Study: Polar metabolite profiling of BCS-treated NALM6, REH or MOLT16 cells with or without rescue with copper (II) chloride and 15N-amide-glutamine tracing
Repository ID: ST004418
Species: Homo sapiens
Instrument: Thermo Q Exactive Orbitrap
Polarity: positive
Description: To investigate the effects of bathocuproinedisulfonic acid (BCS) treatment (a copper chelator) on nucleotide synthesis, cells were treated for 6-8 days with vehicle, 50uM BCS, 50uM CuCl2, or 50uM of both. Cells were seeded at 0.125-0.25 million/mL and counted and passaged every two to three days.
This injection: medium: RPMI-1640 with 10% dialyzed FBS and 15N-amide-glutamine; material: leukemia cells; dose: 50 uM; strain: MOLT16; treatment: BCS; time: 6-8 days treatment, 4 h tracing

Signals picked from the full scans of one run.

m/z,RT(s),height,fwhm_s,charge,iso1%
335.107,588,9.7e4,10,-,-
345.091,588,8.2e4,7,-,-
136.061,590,6.7e5,12,-,-
116.034,590,5.7e5,13,-,-
289.102,590,4.0e5,79,-,-
311.050,590,3.3e5,15,-,-
92.046,590,2.7e5,10,-,-
837.141,590,1.8e5,7,-,-
229.199,590,1.2e5,23,-,-
175.043,590,1.1e5,19,-,-
560.077,591,3.7e5,12,-,-
543.027,591,3.3e5,16,-,-
227.066,591,1.9e5,23,-,-
570.129,591,1.6e5,9,-,-
229.081,591,1.3e5,31,-,-
174.076,591,1.3e5,31,-,-
190.108,591,1.3e5,13,-,-
155.082,591,1.2e5,35,-,-
225.087,591,1.1e5,12,-,-
322.123,591,9.6e4,12,-,-
245.194,591,9.5e4,7,-,-
244.081,591,9.1e4,18,-,-
80.973,591,8.7e4,10,-,-
376.097,593,8.7e5,18,1,12
428.092,593,6.6e5,16,-,-
584.144,593,3.5e5,23,-,-
306.057,593,3.3e5,9,-,-
315.079,593,2.9e5,15,-,-
310.112,593,2.9e5,32,-,-
309.078,593,1.9e5,12,-,-
376.025,593,1.8e5,15,-,-
475.048,593,1.6e5,13,-,-
336.139,593,1.6e5,10,-,-
157.061,593,1.6e5,13,-,-
699.059,593,1.5e5,9,-,-
171.040,593,1.2e5,7,-,-
328.123,593,1.2e5,13,-,-
437.091,594,6.2e5,20,-,-
320.072,594,2.4e5,12,-,-
677.077,594,1.7e5,6,-,-
